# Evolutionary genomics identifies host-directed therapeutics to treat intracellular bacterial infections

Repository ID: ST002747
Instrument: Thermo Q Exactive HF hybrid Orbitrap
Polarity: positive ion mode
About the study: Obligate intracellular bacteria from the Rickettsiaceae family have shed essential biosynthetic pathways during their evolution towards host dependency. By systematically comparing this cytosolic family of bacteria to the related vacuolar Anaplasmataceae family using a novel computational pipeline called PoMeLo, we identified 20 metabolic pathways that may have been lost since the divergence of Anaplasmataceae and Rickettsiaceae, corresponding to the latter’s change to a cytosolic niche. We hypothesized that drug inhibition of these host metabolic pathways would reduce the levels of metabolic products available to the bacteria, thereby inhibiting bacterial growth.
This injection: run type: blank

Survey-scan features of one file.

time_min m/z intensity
4.56 214.029 1.2e5
4.57 114.091 1.0e6
4.57 134.081 1.9e5
4.57 101.079 1.8e5
4.57 142.962 1.6e5
4.59 196.119 1.2e5
4.59 110.522 1.2e5
4.60 122.096 5.0e5
4.60 124.087 8.9e4
4.61 183.985 1.4e5
4.61 198.160 1.2e5
4.61 180.022 1.1e5
4.61 173.956 8.3e4
4.61 167.092 7.7e4
4.61 530.287 2.3e5
4.61 768.552 9.3e4
4.62 182.994 1.6e5
4.63 61.040 1.1e6
4.63 80.049 1.0e6
4.63 299.912 1.7e5
4.63 75.093 1.7e5
4.63 117.074 7.9e4
4.63 343.295 7.7e5
4.63 189.073 2.1e5
4.63 60.058 2.0e5
4.63 137.000 1.8e5
4.63 181.014 1.1e5
4.63 302.305 1.0e5
4.63 97.514 1.0e5
4.63 205.086 1.0e5
4.63 90.091 8.2e4
4.63 152.995 7.7e4
4.64 508.303 1.3e5
4.65 110.522 1.8e5
4.66 98.512 8.6e5
4.66 290.269 1.7e5
4.66 142.959 1.6e5
4.66 522.319 1.3e5
4.66 275.277 8.1e4
4.66 143.981 7.6e4
4.66 130.966 1.2e5
4.66 268.027 9.9e4
4.67 330.915 2.8e5
4.67 309.053 1.4e5
4.67 214.067 1.2e5
4.67 300.289 7.5e4
4.68 197.167 1.1e5
4.68 61.040 1.3e6
4.69 113.964 1.2e6
4.69 114.091 1.0e6
4.69 80.049 9.5e5
4.69 182.975 1.4e5
4.69 168.147 9.7e4
4.69 194.118 9.2e4
4.69 196.218 8.9e4
4.69 196.048 8.6e4
4.70 274.274 4.6e5
4.70 130.159 3.7e5
4.70 170.129 8.7e4
4.70 115.075 2.2e5
4.70 182.992 1.6e5
4.70 240.232 8.6e4
4.70 172.170 8.3e4
4.71 72.937 1.2e5
4.71 330.008 7.6e4
4.72 114.091 1.0e6
4.72 138.091 2.5e5
4.72 158.117 1.0e5
4.73 192.159 8.4e5
4.73 196.180 2.9e5
4.73 423.288 1.6e5
4.73 326.920 1.4e5
4.73 232.210 1.4e5
4.73 214.070 2.1e5
4.73 105.045 8.5e4
4.74 286.892 1.1e5
4.75 214.074 2.8e5
4.75 196.161 2.6e5
4.75 196.156 1.1e5
4.75 139.123 9.9e4
4.75 186.956 7.5e4
4.75 99.014 7.5e4
4.75 88.112 8.5e5
4.75 77.039 3.7e5
4.75 233.122 7.6e4
4.76 140.962 4.1e5
4.76 113.071 1.5e5
4.76 230.247 8.0e4
4.76 196.187 7.8e4
4.77 136.062 1.3e6
4.77 181.988 1.3e6
4.77 166.086 3.8e5
4.77 116.082 3.1e5
4.77 219.174 2.4e5
4.77 182.190 2.0e5
4.77 111.055 1.8e5
4.77 327.918 1.5e5
4.77 137.998 1.1e5
4.77 200.972 9.1e4
4.77 135.101 6.1e5
